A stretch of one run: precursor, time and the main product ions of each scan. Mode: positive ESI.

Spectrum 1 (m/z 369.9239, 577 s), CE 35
239.9865, 53
241.0663, 18
254.8657, 100
255.8902, 80
256.8875, 31
257.9724, 17
272.8601, 37
273.9993, 21
296.0509, 30
296.9371, 23
323.1652, 22
324.0215, 13
326.0130, 31
326.9391, 23

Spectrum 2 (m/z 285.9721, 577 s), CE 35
170.8660, 4
185.0091, 3
227.0728, 5
239.2104, 35
239.9269, 100
241.0477, 6
243.9729, 5
244.9445, 12
257.2579, 4
257.9881, 30
261.9398, 3
267.1947, 8
268.0551, 3
270.1979, 3

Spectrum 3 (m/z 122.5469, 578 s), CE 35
78.9137, 96
81.9918, 100
85.9278, 25
92.9427, 55
95.0186, 29

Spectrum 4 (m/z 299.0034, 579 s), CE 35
182.9016, 58
184.1393, 25
185.0037, 100
200.8583, 5
202.8922, 18
224.9853, 3
239.1661, 33
240.1035, 3
241.0977, 3
253.1257, 23
255.0339, 9
256.0460, 9
257.8924, 6
270.9399, 10

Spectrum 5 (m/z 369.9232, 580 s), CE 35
239.9208, 46
240.9734, 30
254.9716, 100
255.9501, 97
256.9178, 49
273.0202, 31
273.9589, 15
295.9247, 39
297.0014, 17
323.0993, 15
325.9961, 33
328.9897, 16
340.9099, 12
341.9529, 14

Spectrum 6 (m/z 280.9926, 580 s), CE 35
180.1925, 19
209.1812, 5
222.9890, 24
224.1055, 6
235.2152, 17
236.0511, 52
237.8897, 20
239.0456, 12
240.8022, 100
254.1054, 11
263.2310, 5
264.0268, 14
265.1860, 21
266.1298, 13

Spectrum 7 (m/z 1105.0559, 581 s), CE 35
946.8672, 100
991.4734, 65
1049.1584, 82

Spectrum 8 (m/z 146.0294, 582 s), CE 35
58.0764, 5
72.0223, 56
74.9529, 27
97.9676, 4
99.8728, 10
101.9090, 12
112.1212, 14
116.0879, 3
117.9309, 5
124.8691, 58
129.1107, 100
131.9416, 2

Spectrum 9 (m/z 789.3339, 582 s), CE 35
541.0376, 6
561.0894, 8
634.1448, 5
642.2774, 4
658.9709, 10
671.8676, 4
672.9171, 44
673.9050, 78
674.8956, 100
675.7432, 36
686.9926, 7
742.7216, 98
743.6963, 13
745.9781, 4

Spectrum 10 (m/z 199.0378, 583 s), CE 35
83.0059, 2
97.0090, 2
124.8454, 3
154.8445, 100
170.8344, 29

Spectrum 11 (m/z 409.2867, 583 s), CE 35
235.7556, 4
255.3087, 8
258.0800, 3
295.2784, 100
315.0357, 3
334.8833, 11
337.0429, 5
353.2276, 3
363.0420, 9
365.1901, 18
380.9167, 15
387.9702, 4
391.0922, 4
397.0758, 5

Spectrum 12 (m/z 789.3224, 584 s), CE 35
543.9470, 9
556.7084, 3
671.8757, 3
672.6931, 31
673.8344, 32
674.7821, 100
675.8161, 22
698.0886, 5
742.6971, 84
743.6159, 8
747.7919, 3
759.4540, 6
765.7563, 21
770.5931, 4

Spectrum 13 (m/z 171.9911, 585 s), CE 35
69.0766, 17
84.8834, 10
89.0862, 56
110.0126, 8
127.8369, 29
129.9251, 97
130.9701, 100
141.9000, 35
143.8986, 31
149.1504, 8
151.0651, 42
154.0560, 21
161.9115, 11
162.8280, 7

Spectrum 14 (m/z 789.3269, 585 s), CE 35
429.2244, 5
544.7510, 7
558.6669, 4
672.7739, 62
673.8288, 41
674.7747, 100
675.9163, 35
687.9637, 5
725.6364, 4
742.0170, 7
742.8152, 81
743.6641, 16
759.3906, 5
765.8586, 12

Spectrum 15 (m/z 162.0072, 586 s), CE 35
60.0599, 9
98.1108, 18
115.9092, 68
116.9059, 13
118.1102, 29
119.0737, 14
120.0315, 14
130.0175, 8
132.9734, 36
134.0268, 9
143.9742, 100
146.1388, 32
149.8234, 53
153.1565, 54

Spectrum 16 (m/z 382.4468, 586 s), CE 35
336.9625, 100
354.9071, 27

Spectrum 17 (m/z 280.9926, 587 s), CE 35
164.8934, 52
183.0864, 31
205.1282, 19
223.0219, 28
235.0995, 86
237.1884, 64
238.9692, 39
239.9071, 92
253.0474, 83
263.2446, 70
265.0332, 100
266.0385, 29
268.7993, 24
270.9055, 63

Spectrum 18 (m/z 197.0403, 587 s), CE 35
66.9463, 3
84.9596, 17
152.8829, 100
154.0445, 3
156.0533, 20
167.0394, 15
169.0376, 24
171.0041, 7
176.1069, 40
177.1116, 36
179.0844, 18
186.0120, 5
186.9032, 5
194.2166, 13

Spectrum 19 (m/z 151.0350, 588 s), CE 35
109.9124, 100
127.8762, 4

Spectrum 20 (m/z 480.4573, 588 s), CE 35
257.9661, 51
348.6958, 47
349.7051, 37
350.8974, 42
366.0315, 37
367.0903, 82
406.8856, 69
434.0446, 77
435.1073, 72
452.9855, 32
459.7249, 100
468.4120, 51
470.0102, 41
475.1839, 61

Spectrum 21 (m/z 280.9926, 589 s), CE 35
127.9767, 12
156.9876, 10
221.0861, 10
222.2798, 8
235.0630, 47
236.9376, 55
238.9706, 16
248.9820, 16
253.0150, 23
262.3278, 10
263.1020, 9
265.0824, 100
269.0541, 10
270.9320, 11

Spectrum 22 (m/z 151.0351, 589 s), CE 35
109.8810, 100
127.8936, 4

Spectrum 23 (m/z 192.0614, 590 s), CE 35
118.9976, 18
146.0163, 39
146.9452, 23
147.9681, 30
149.9712, 61
151.0760, 100
156.1101, 36
164.1812, 23
168.8287, 30
171.0166, 69
171.8873, 18
177.9496, 20
179.9146, 38
183.0679, 45

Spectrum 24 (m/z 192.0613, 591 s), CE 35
118.9891, 22
125.8396, 15
126.8849, 21
144.0300, 14
145.1697, 12
146.1358, 34
147.0871, 17
148.0919, 14
150.9885, 87
156.2054, 15
170.9893, 100
173.2255, 29
179.8574, 69
188.8702, 11

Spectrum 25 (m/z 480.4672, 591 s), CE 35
257.9465, 34
350.2253, 33
350.9332, 77
367.1043, 82
405.9897, 35
406.8722, 38
434.0399, 50
434.9172, 64
457.5264, 32
459.1746, 62
459.9641, 100
461.2979, 36
467.8078, 37
468.7290, 47

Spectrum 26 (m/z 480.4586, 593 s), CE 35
257.9385, 38
345.9170, 43
349.0432, 29
350.0853, 60
350.9551, 65
367.1833, 66
397.0973, 30
407.0149, 38
434.1421, 44
436.0935, 30
442.7875, 46
452.9771, 100
459.1658, 99
460.0155, 48

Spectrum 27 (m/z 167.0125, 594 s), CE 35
125.9505, 100

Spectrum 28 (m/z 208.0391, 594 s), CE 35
113.0286, 10
131.0296, 20
133.9742, 4
137.9461, 5
144.9432, 6
148.9507, 4
152.1397, 4
161.9306, 8
163.9076, 15
166.8828, 100
180.0955, 9
184.9114, 14
187.0083, 21
195.8153, 4

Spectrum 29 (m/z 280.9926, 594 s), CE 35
94.9313, 5
151.1400, 3
177.1335, 3
180.1964, 23
181.1835, 3
223.2818, 3
236.1131, 4
237.0682, 22
239.0305, 6
242.0189, 100
254.1719, 3
255.1273, 4
265.2032, 8
270.9955, 2

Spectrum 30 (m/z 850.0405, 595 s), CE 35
458.8597, 8
604.9514, 18
655.8911, 6
704.8011, 17
719.7057, 67
720.7449, 26
734.6719, 100
735.7606, 54
736.8596, 9
784.8369, 6
800.7356, 12
803.6740, 6
822.8229, 7
834.8279, 17

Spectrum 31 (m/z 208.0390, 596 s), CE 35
131.0197, 28
132.0710, 3
137.9318, 4
146.1820, 2
161.9612, 8
162.8571, 2
164.1376, 8
167.0820, 100
176.0562, 3
179.9956, 5
184.9320, 9
187.1472, 30
190.0975, 16
195.8501, 7

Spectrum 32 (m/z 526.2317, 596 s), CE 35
410.2769, 3
410.8957, 31
411.9257, 100
413.0172, 52
428.7040, 6
451.7674, 2
452.8077, 5
480.2303, 3
498.8449, 2

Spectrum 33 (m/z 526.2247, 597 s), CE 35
410.9049, 34
411.9749, 100
413.0368, 48
451.7859, 3
466.8770, 3
469.9094, 2
471.0248, 4
479.9109, 3
498.2280, 2
498.9366, 3

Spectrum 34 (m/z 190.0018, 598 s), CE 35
128.9329, 45
130.0582, 82
130.9093, 22
144.0754, 67
146.9831, 55
147.9990, 50
148.9804, 100
160.0113, 32
161.1961, 21
161.9932, 27
169.1278, 47
172.0389, 31
177.8459, 27
181.0612, 31

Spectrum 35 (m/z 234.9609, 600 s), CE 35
146.0559, 8
147.0532, 3
159.9859, 4
163.0370, 20
177.2147, 4
179.0642, 15
188.9105, 31
190.9015, 13
198.1776, 3
204.8043, 3
206.9579, 4
213.8785, 5
217.1347, 100
218.1392, 3

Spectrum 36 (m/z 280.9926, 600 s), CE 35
163.1214, 7
180.1801, 42
213.1764, 6
236.2844, 20
237.0473, 30
238.9958, 19
241.2877, 12
242.0591, 100
247.1068, 4
254.9615, 15
259.8335, 9
265.1977, 13
266.9658, 6
271.3079, 6

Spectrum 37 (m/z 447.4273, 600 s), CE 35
214.9217, 5
218.9493, 10
316.9531, 6
328.9898, 4
330.8736, 53
331.9681, 13
332.8548, 100
333.9694, 12
349.6774, 2
375.4304, 2
387.8029, 2
401.0787, 8
419.0356, 3
429.1129, 2

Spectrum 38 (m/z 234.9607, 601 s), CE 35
71.9415, 2
130.0588, 2
146.0080, 14
160.1376, 4
163.1457, 21
177.0508, 3
179.1995, 12
187.2345, 2
188.1710, 4
189.0739, 22
190.8688, 11
207.0107, 4
217.1918, 100

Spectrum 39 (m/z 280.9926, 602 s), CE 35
149.1944, 8
163.0568, 7
180.1951, 40
211.2454, 8
223.9372, 6
227.0873, 10
236.1680, 25
237.0725, 49
239.1178, 11
242.0637, 100
247.2836, 13
255.0249, 14
259.8433, 15
265.2438, 29

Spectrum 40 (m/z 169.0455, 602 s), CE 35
122.9873, 3
124.9934, 2
127.9294, 100
145.8272, 7
148.1134, 4
157.0321, 2

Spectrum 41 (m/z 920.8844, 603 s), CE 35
428.0825, 15
612.8357, 12
672.9384, 26
772.6498, 51
790.2284, 15
804.8409, 11
805.8944, 15
806.7717, 100

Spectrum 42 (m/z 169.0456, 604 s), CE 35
127.9044, 100
145.8799, 6
148.1169, 2

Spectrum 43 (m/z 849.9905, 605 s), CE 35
572.7800, 11
574.8467, 9
588.5590, 7
590.8996, 8
605.1476, 11
605.9530, 17
718.9154, 11
719.9860, 43
734.6477, 100
735.7029, 93
785.6320, 8
793.6848, 22
822.8519, 4

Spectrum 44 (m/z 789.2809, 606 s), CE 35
560.8261, 5
605.9435, 4
658.6287, 5
672.7302, 21
673.9551, 44
674.8200, 58
675.7232, 25
688.6846, 4
716.6872, 6
742.7068, 100
759.2341, 5
765.8301, 5
770.7104, 5
778.1181, 7

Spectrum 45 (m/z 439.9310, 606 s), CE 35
199.1535, 20
309.9465, 11
311.0595, 9
323.9095, 11
324.9315, 27
325.8091, 59
327.0590, 29
339.9259, 11
393.8316, 100
396.1786, 22
398.8779, 21
411.8621, 24
416.2457, 14
430.9252, 10

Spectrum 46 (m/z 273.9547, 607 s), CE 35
214.8595, 100
227.1990, 6
227.8759, 13
231.0142, 4
232.9447, 18
245.1315, 4
245.8071, 4
255.0312, 5

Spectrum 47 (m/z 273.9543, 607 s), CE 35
214.9349, 100
227.0782, 3
228.0397, 10
230.0104, 4
231.2246, 2
231.9579, 4
232.9084, 19
245.2090, 4
245.9294, 4

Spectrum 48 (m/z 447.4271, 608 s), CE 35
219.0840, 10
317.8774, 2
328.8333, 5
330.8596, 46
332.0146, 23
332.8938, 100
333.9426, 16
346.9537, 2
347.9542, 5
349.7557, 2
374.1304, 3
375.0642, 3
400.9281, 23
401.8303, 6

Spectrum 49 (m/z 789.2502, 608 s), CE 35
430.8884, 4
559.9468, 10
632.0462, 5
659.1279, 11
671.7573, 4
672.9623, 18
673.9948, 25
674.8406, 41
689.9523, 7
702.5856, 4
732.7264, 6
742.7444, 100
743.8290, 8
765.7708, 11

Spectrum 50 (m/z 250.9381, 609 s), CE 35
128.9243, 4
142.9496, 9
156.9071, 5
178.8453, 3
180.1254, 2
187.0955, 4
188.8561, 7
205.0399, 100
207.0414, 7
214.9099, 3
222.8609, 24
233.1229, 37
239.2573, 3
243.0673, 3

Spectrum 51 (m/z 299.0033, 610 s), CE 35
182.9246, 6
184.9589, 11
202.9308, 3
239.0456, 100
240.1577, 21
251.9541, 3
252.9800, 12
255.0326, 4
255.8825, 6
257.9702, 22
269.2560, 2
271.0335, 5
280.9527, 3

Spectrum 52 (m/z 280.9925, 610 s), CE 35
180.0022, 8
223.0036, 10
235.0696, 8
235.9921, 35
237.9451, 7
238.9962, 4
240.8582, 100
253.8328, 7
261.2974, 9
263.1740, 11
264.0055, 5
265.0813, 7
266.0683, 8
273.1777, 4

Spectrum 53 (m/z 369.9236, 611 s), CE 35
239.8596, 18
254.9719, 36
255.9264, 32
256.9049, 20
258.0390, 11
272.7905, 10
296.0717, 25
315.0748, 10
324.1858, 15
325.9242, 22
326.9373, 17
328.9268, 100
342.3835, 11
351.2441, 15

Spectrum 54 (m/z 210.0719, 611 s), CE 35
149.9499, 7
154.0460, 6
164.1719, 25
166.1108, 6
168.0103, 19
168.9409, 100
182.0517, 9
186.9259, 13
188.9605, 37
192.1016, 23
193.2176, 17
195.1663, 14
198.0779, 10
200.8142, 14

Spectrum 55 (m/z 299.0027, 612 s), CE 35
183.0028, 4
184.8260, 7
239.0576, 100
240.0849, 18
253.1302, 11
254.9494, 4
255.9562, 2
257.9355, 65
268.8841, 3
270.7106, 3
275.3295, 4
281.1852, 2

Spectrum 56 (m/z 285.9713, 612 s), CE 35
225.1160, 10
227.0306, 12
239.0086, 28
239.9148, 100
240.9850, 8
241.9617, 12
243.2022, 26
244.2474, 32
245.0540, 50
257.9130, 22
263.2153, 9
267.1852, 18
268.0551, 28
270.1300, 11

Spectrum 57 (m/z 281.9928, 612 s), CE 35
124.0461, 2
180.1879, 4
203.0379, 2
223.0639, 6
235.9352, 24
237.9349, 7
240.8127, 100
253.7253, 5
260.9787, 5
262.9679, 16
264.0342, 20
265.9951, 5

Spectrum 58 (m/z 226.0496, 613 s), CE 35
183.7878, 2
184.9309, 100
202.8776, 16

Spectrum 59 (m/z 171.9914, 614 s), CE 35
71.9906, 22
88.9782, 80
98.0886, 5
109.8674, 11
111.8897, 8
127.9590, 41
130.0451, 33
130.9117, 100
142.0584, 18
143.8139, 33
149.0912, 10
153.8284, 40
157.0361, 6
160.1393, 33

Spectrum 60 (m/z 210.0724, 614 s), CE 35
125.1013, 7
127.9334, 6
140.0654, 8
150.1088, 11
164.0231, 22
167.9458, 25
168.9682, 100
187.0091, 15
189.2098, 32
191.9724, 20
193.0126, 18
194.0971, 6
195.1219, 28
197.9205, 20

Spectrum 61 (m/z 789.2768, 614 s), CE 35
674.3882, 100
733.9218, 100
743.1640, 70

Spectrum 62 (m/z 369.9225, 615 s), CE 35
219.1039, 6
254.8878, 6
273.0355, 8
295.9541, 5
311.2044, 16
323.2334, 26
324.0819, 11
325.8362, 16
327.0621, 18
328.8872, 100
351.2155, 12
352.9583, 9
357.7717, 14
360.8072, 11

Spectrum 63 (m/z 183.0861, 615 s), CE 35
68.9821, 3
105.0079, 4
123.0635, 4
129.0285, 4
137.0701, 3
138.9370, 15
141.9431, 100
147.0314, 22
155.0319, 5
164.9561, 45

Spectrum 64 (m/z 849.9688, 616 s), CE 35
702.0253, 100

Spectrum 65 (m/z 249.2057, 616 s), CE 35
100.8745, 4
114.9556, 24
117.0847, 7
158.8356, 4
172.9493, 100
174.9633, 4
189.0924, 8
192.9498, 5
203.1224, 22
208.0012, 5
220.9631, 3
227.8561, 3
229.0429, 3
230.9966, 23

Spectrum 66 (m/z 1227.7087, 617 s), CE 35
1095.2339, 53
1113.6467, 100
1190.8918, 65

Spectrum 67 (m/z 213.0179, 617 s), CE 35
98.8726, 3
138.9891, 3
148.8751, 8
151.1212, 4
152.9943, 4
153.9257, 4
155.1236, 3
166.8423, 100
168.9798, 9
172.0722, 33
177.1857, 3
184.9895, 5
189.9758, 3
194.9460, 36

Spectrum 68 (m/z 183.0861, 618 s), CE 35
123.0630, 2
129.0176, 3
138.9076, 3
141.9218, 100
146.9481, 15
165.0394, 29

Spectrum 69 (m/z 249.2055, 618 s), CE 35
114.9372, 31
116.9607, 15
158.9962, 3
172.9079, 100
175.0556, 8
189.1096, 11
193.1451, 2
203.0568, 18
205.0078, 2
221.0692, 2
231.0129, 21

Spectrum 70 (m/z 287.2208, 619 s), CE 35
187.1093, 16
200.9778, 17
202.0486, 25
203.0793, 60
225.0551, 35
227.1133, 12
229.0159, 14
240.9767, 41
243.1541, 22
246.0095, 100
258.9695, 17
263.8537, 19
269.2704, 52
275.0872, 23

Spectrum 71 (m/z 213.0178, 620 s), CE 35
68.9725, 3
87.9334, 4
153.0499, 4
154.0357, 3
157.0928, 4
166.8888, 100
168.9634, 4
177.1599, 10
182.9662, 7
185.0418, 5
192.2235, 26
195.0368, 43
201.1398, 4
203.8155, 3

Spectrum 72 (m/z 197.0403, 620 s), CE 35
104.9614, 21
108.9773, 6
118.9493, 10
125.1345, 5
135.1213, 24
150.9242, 17
153.0683, 18
155.9155, 10
161.0615, 10
168.9944, 8
174.1532, 6
176.2204, 37
179.0546, 100
179.8698, 15

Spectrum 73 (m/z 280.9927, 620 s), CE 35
165.1666, 17
221.1096, 8
223.2318, 8
226.9696, 7
235.0219, 41
240.0261, 87
245.2526, 12
249.0251, 13
252.1217, 8
262.2472, 10
263.0992, 57
265.0708, 100
266.1815, 8
272.8008, 9

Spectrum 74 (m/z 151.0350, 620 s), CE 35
109.8938, 100
127.7903, 4

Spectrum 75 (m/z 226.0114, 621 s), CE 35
119.9782, 2
180.1481, 4
184.9095, 100
202.9929, 9
205.1391, 9
208.0922, 8
214.0601, 4

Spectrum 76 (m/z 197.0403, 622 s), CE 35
104.9149, 29
118.9712, 6
133.0923, 9
135.0534, 27
137.0972, 7
141.1627, 6
150.9789, 30
153.1064, 23
154.9890, 10
155.9645, 29
161.1321, 15
168.9667, 15
177.0726, 13
178.9255, 100

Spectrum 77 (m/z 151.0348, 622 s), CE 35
109.9110, 100
127.9092, 4

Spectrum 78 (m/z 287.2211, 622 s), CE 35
174.9611, 10
186.9772, 9
202.1614, 15
203.0774, 100
222.9410, 12
225.0838, 12
241.0013, 24
243.1524, 10
245.1156, 21
245.9355, 47
257.2617, 14
259.2178, 12
263.8651, 10
269.1527, 36

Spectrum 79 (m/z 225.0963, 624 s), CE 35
105.0659, 12
137.0173, 7
146.9663, 11
163.1933, 6
178.9839, 15
181.1126, 7
183.1430, 26
184.0066, 100
189.0002, 8
201.9293, 18
207.0195, 62
208.0899, 17
209.0257, 29
211.0280, 5

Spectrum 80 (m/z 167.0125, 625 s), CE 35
121.0444, 3
125.8314, 100
138.9940, 4
149.0054, 5

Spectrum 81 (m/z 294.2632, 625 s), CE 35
173.1135, 3
235.0237, 3
249.1413, 100
252.7673, 6
270.6978, 3
276.0759, 9

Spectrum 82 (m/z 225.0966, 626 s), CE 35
104.9635, 13
147.0133, 14
164.9290, 3
179.0522, 5
182.8515, 13
183.9947, 100
189.0866, 10
195.0101, 4
201.9991, 11
203.9782, 14
207.0820, 49
208.1358, 10
209.0646, 34
216.1028, 5

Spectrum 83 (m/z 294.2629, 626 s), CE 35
234.8697, 3
248.9955, 100
252.8994, 3
276.0125, 8

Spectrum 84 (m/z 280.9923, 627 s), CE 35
109.1191, 13
135.1160, 10
151.9349, 15
183.0110, 17
227.1110, 15
235.2421, 44
237.0499, 23
239.7991, 58
244.0869, 15
245.1790, 48
250.9738, 16
262.0850, 49
263.1440, 100
264.9854, 68

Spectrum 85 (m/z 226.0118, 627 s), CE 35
104.9850, 4
120.0531, 6
147.1683, 5
147.8727, 6
167.0918, 4
180.0877, 8
180.9757, 4
184.9319, 100
202.8076, 11
204.8357, 5
207.1466, 6
208.0679, 15
210.0810, 4
214.2507, 6

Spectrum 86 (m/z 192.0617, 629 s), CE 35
119.0577, 38
135.9669, 27
145.1021, 12
145.9915, 15
147.9849, 11
151.0107, 42
163.8341, 49
170.9420, 25
173.0555, 13
174.0882, 100
174.8568, 15
176.9156, 22
179.8943, 24
182.9358, 35

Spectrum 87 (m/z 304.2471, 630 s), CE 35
141.9693, 13
199.0240, 8
203.0723, 8
243.8313, 8
245.0435, 21
258.0289, 37
259.0564, 23
262.9474, 100
267.9409, 15
276.9348, 10
280.7644, 17
286.1288, 97
287.0031, 51
294.8906, 16

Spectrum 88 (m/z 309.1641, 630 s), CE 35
126.9708, 7
147.0843, 6
225.1163, 23
263.1075, 6
267.9337, 5
273.1251, 29
291.2274, 100

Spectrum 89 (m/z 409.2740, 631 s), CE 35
177.0313, 19
188.8212, 18
268.8880, 39
295.1461, 60
296.3393, 17
311.1203, 16
320.9407, 17
322.9020, 15
350.4098, 30
363.2802, 16
364.1726, 32
381.3944, 14
386.0959, 100
386.7584, 36

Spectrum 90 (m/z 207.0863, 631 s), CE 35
89.0253, 20
110.8456, 6
128.9610, 12
131.0744, 8
132.9558, 51
137.0025, 5
145.0664, 31
146.9706, 11
151.0765, 100
161.1296, 5
166.0022, 5
176.0762, 4
177.0153, 5
189.0247, 62

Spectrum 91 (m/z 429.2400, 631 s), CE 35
265.0953, 10
299.0978, 28
300.0701, 13
314.9709, 100
316.0514, 14
331.3739, 15
352.6575, 14
354.9227, 13
383.0031, 70
401.9859, 26
406.2639, 34
410.4413, 12
411.4046, 44
422.0396, 8

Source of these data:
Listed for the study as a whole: Petroselinum crispum, blank sample
MS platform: LTQ-FT (Thermo Fisher Scientific)
This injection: cultivar: Paramount; organism: Petroselinum crispum; treatment: greenhouse grown, 34S labeled; tissue: shoot
Title: LC-MS analysis of parsley
Repository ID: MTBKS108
